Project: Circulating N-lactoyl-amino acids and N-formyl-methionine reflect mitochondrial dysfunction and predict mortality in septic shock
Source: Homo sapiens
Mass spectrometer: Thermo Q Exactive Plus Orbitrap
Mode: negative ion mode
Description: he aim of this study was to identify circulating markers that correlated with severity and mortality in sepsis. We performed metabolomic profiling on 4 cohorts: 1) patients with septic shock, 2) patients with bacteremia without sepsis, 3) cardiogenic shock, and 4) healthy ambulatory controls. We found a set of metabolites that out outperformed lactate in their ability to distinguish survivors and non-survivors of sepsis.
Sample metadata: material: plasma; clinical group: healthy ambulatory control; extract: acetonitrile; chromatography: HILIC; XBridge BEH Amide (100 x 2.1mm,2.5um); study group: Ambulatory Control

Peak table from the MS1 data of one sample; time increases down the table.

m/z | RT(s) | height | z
103.004 | 383 | 6.2e4 | -
122.968 | 383 | 5.2e4 | -
186.038 | 383 | 3.7e4 | -
204.971 | 385 | 8.5e5 | 1
83.025 | 385 | 7.8e5 | -
112.937 | 385 | 7.5e5 | -
91.030 | 385 | 2.2e5 | -
270.943 | 385 | 2.2e5 | -
434.948 | 385 | 1.8e5 | -
182.989 | 385 | 1.2e5 | -
115.076 | 385 | 9.9e4 | -
162.960 | 385 | 9.6e4 | -
92.026 | 385 | 8.1e4 | -
262.955 | 385 | 7.2e4 | -
556.944 | 385 | 7.0e4 | 1
528.932 | 385 | 4.0e4 | -
680.958 | 385 | 3.2e4 | -
215.067 | 386 | 6.9e5 | 1
255.060 | 386 | 3.4e5 | -
255.047 | 386 | 1.9e5 | -
144.976 | 386 | 1.4e5 | -
80.012 | 386 | 1.2e5 | -
188.939 | 386 | 1.1e5 | -
126.905 | 386 | 6.5e4 | -
646.877 | 386 | 5.2e4 | -
580.906 | 386 | 3.3e4 | -
140.109 | 386 | 3.3e4 | -
353.149 | 387 | 8.3e5 | -
185.076 | 387 | 4.9e5 | -
105.038 | 387 | 3.1e5 | -
352.946 | 387 | 2.3e5 | -
508.219 | 387 | 1.8e5 | -
285.989 | 387 | 1.8e5 | -
118.041 | 387 | 1.6e5 | -
277.042 | 387 | 1.5e5 | -
435.152 | 387 | 1.2e5 | -
392.938 | 387 | 1.1e5 | -
352.146 | 387 | 9.7e4 | -
622.916 | 387 | 7.8e4 | -
458.910 | 387 | 7.6e4 | -
171.041 | 387 | 7.5e4 | -
149.055 | 387 | 7.0e4 | -
123.048 | 387 | 6.9e4 | -
228.932 | 387 | 6.6e4 | -
157.994 | 387 | 5.2e4 | -
391.123 | 387 | 4.6e4 | -
415.142 | 387 | 3.4e4 | -
166.062 | 387 | 3.2e4 | -
728.880 | 387 | 3.2e4 | -
388.123 | 387 | 3.0e4 | -
288.998 | 387 | 3.0e4 | -
291.121 | 387 | 2.9e4 | -
413.171 | 388 | 3.1e5 | -
416.145 | 388 | 2.6e5 | -
229.093 | 388 | 2.5e5 | -
389.126 | 388 | 1.6e5 | -
474.941 | 388 | 1.0e5 | -
310.935 | 388 | 9.3e4 | -
335.139 | 388 | 9.3e4 | -
540.913 | 388 | 9.0e4 | -
376.907 | 388 | 6.0e4 | -
499.218 | 388 | 5.0e4 | -
312.823 | 388 | 4.4e4 | -
184.073 | 388 | 4.1e4 | -
384.951 | 388 | 3.8e4 | -
487.932 | 388 | 3.5e4 | -
498.903 | 388 | 2.9e4 | -
601.911 | 388 | 2.9e4 | -
123.057 | 388 | 2.8e4 | -
416.900 | 388 | 2.8e4 | -
171.066 | 388 | 2.7e4 | -
368.919 | 389 | 3.3e4 | -
412.167 | 389 | 2.9e4 | -
344.006 | 391 | 4.1e5 | -
318.020 | 391 | 1.0e5 | -
365.988 | 391 | 7.6e4 | -
123.902 | 391 | 3.2e4 | -
158.970 | 391 | 2.9e4 | -
178.062 | 391 | 2.7e4 | -
274.105 | 392 | 4.8e5 | -
316.045 | 392 | 4.4e5 | -
364.951 | 392 | 8.4e4 | -
143.108 | 392 | 6.1e4 | -
100.004 | 392 | 4.2e4 | -
135.971 | 392 | 2.7e4 | -
98.965 | 393 | 8.3e5 | -
238.891 | 393 | 7.5e5 | -
336.859 | 393 | 6.2e5 | -
260.873 | 393 | 6.2e5 | -
88.988 | 393 | 4.9e5 | -
456.808 | 393 | 4.2e5 | -
218.905 | 393 | 3.0e5 | -
411.020 | 393 | 2.8e5 | -
240.938 | 393 | 2.7e5 | -
230.031 | 393 | 2.2e5 | -
114.933 | 393 | 1.6e5 | -
120.938 | 393 | 1.4e5 | -
382.869 | 393 | 1.0e5 | -
136.953 | 393 | 9.7e4 | -
106.041 | 393 | 7.5e4 | -
